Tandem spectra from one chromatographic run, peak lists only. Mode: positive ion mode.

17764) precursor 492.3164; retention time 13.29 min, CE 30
102.1276  999; 88.1122  984; 59.0606  478; 450.1174  383; 68.0070  347

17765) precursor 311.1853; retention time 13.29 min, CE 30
225.6536  999; 119.7064  991; 57.8450  980; 92.6594  955; 76.1987  934; 88.7170  885

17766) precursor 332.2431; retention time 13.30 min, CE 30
169.0856  999; 258.8417  692; 199.8911  674; 217.9003  652; 310.7721  629

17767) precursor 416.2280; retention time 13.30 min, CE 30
88.1120  999; 59.0602  393; 119.0858  368; 68.9997  365; 89.9074  334; 210.8148  310

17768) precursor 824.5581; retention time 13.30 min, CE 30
184.0731  999

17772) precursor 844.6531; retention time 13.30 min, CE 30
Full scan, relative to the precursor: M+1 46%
184.0731  999; 786.6007  76; 672.5171  24; 131.3592  21

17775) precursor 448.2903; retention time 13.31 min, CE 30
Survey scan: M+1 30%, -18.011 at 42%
88.1118  999; 190.5469  239; 99.0439  231; 50.8469  203; 65.0292  202; 94.2153  195

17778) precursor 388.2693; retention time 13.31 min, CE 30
88.1118  999; 68.9202  174; 74.0959  166; 50.8384  165; 185.6528  165; 50.5124  163; 114.8347  159; 53.1345  153; 140.5179  140

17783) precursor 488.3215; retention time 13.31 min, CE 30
88.1120  999; 59.0603  362; 352.3689  334; 335.6949  308; 269.1415  297; 294.7356  294; 411.1808  294

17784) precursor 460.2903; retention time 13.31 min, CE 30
383.3138  999; 159.0666  848; 119.0852  806; 102.1275  610; 59.0606  578; 95.0852  483; 84.9751  401

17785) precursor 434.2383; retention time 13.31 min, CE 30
88.1121  999; 314.4164  325; 96.4453  318; 112.2883  302; 113.5782  295; 66.7576  273; 51.2853  261

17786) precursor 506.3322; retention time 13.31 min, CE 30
88.1121  999; 113.0600  404; 123.0806  360; 480.4952  326

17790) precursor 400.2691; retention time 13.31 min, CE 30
88.1117  999; 102.1279  638; 59.0604  506; 75.8993  404

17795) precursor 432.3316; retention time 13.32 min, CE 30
88.1117  999; 59.0602  261; 344.8416  167; 57.9491  157

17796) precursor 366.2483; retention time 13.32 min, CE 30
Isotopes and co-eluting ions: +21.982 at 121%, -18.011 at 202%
139.5861  999; 71.6640  970; 100.4862  947; 115.8400  920; 244.2334  908; 76.8509  907; 157.5846  844; 135.2556  834

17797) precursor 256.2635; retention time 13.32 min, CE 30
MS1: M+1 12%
256.2637  999; 111.0806  186; 252.2891  170; 121.1361  168

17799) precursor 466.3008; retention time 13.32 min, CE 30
88.1118  999; 334.8361  722; 349.3903  694; 424.0990  688; 115.0756  674; 66.0896  612

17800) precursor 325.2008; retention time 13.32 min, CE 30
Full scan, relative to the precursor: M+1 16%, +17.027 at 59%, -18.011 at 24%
90.4087  999; 83.2825  992

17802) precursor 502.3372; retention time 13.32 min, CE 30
88.1120  999; 102.1273  722; 59.0603  534; 104.8514  475

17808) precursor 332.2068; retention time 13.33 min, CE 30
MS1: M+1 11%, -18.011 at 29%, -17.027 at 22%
88.1120  999; 271.9948  459; 54.0774  445; 133.8484  418; 115.9861  408; 66.9355  387

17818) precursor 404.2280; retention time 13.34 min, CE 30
88.1119  999; 76.0014  337; 85.0275  307; 99.0438  288; 183.1666  278

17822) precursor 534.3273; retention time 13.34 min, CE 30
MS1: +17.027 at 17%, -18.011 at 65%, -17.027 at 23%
88.1119  999; 191.4156  776; 63.7583  762

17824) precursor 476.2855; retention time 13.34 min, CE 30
59.0604  999; 88.1122  890; 97.0649  539; 82.0222  528

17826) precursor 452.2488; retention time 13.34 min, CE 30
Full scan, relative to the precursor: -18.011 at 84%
89.0597  999; 133.0854  970; 54.9530  662; 84.1063  590; 410.8942  545; 131.0672  540; 158.9081  540

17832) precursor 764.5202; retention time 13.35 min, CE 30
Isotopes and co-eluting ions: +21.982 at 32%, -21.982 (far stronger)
623.4967  999; 164.0082  935; 184.0738  649; 120.9664  417; 601.5296  266; 721.4778  256; 764.5154  256; 185.0785  229; 433.4007  183

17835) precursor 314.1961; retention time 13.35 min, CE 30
88.1125  999; 58.9529  719; 248.2603  677; 85.1068  552

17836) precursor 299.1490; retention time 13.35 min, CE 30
135.2624  999; 88.6890  958; 290.6974  863; 83.9757  845

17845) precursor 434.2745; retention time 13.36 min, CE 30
88.1118  999; 59.0602  451; 74.0962  405; 407.7103  267

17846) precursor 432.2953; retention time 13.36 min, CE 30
88.1119  999; 74.0961  221; 82.0034  217; 79.0084  209

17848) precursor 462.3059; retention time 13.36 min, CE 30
88.1120  999; 102.1272  534; 347.3395  341; 428.2325  321; 289.7576  319

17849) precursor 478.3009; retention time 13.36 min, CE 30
88.1120  999; 399.5469  99; 59.0603  92; 97.3813  92; 170.6553  89; 91.2112  89; 98.6625  86; 61.6539  85

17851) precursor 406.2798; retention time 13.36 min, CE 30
88.1121  999; 133.0404  469; 93.8685  422; 81.9861  402

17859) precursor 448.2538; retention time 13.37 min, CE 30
88.1119  999; 90.4049  169; 99.0444  166; 280.6820  157; 61.6668  140

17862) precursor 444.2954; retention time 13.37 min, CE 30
88.1120  999; 102.1283  422; 74.0961  373; 128.0105  339; 131.0131  296; 77.0406  294

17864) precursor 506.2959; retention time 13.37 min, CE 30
88.1119  999; 59.0602  422; 150.5360  253; 53.7718  250; 493.8440  244; 62.1110  214

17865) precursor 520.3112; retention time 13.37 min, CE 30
88.1120  999; 59.0603  652; 367.0633  440; 59.4518  387; 110.8072  386; 77.2864  351; 226.5349  347; 84.7010  333

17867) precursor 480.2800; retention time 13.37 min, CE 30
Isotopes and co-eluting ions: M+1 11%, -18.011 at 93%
88.1120  999; 59.0603  835; 175.1989  399; 171.9517  380; 411.7637  358

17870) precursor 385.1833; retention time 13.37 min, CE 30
109.0649  999; 88.1120  911; 102.1276  539; 63.9985  453; 59.0604  416; 161.1022  407

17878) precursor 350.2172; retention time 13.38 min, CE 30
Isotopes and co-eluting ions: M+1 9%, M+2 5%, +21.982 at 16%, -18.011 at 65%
112.3440  999; 117.0434  828; 118.5985  820; 232.9501  797

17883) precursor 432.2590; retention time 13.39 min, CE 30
88.1119  999; 59.0601  248; 70.2189  158; 66.1075  157; 212.3531  157; 70.2082  154; 99.0437  151

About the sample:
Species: Caenorhabditis elegans
Instrument: Thermo Orbitrap ID-X Tribrid
Genotype: osm-8(dr170) mutant
Method: positive mode lipidomics, C18
Time: day 1 adult
Material: whole worms (day 1 adults)
Medium: NGM plates with OP50, 51 mM NaCl
Sample: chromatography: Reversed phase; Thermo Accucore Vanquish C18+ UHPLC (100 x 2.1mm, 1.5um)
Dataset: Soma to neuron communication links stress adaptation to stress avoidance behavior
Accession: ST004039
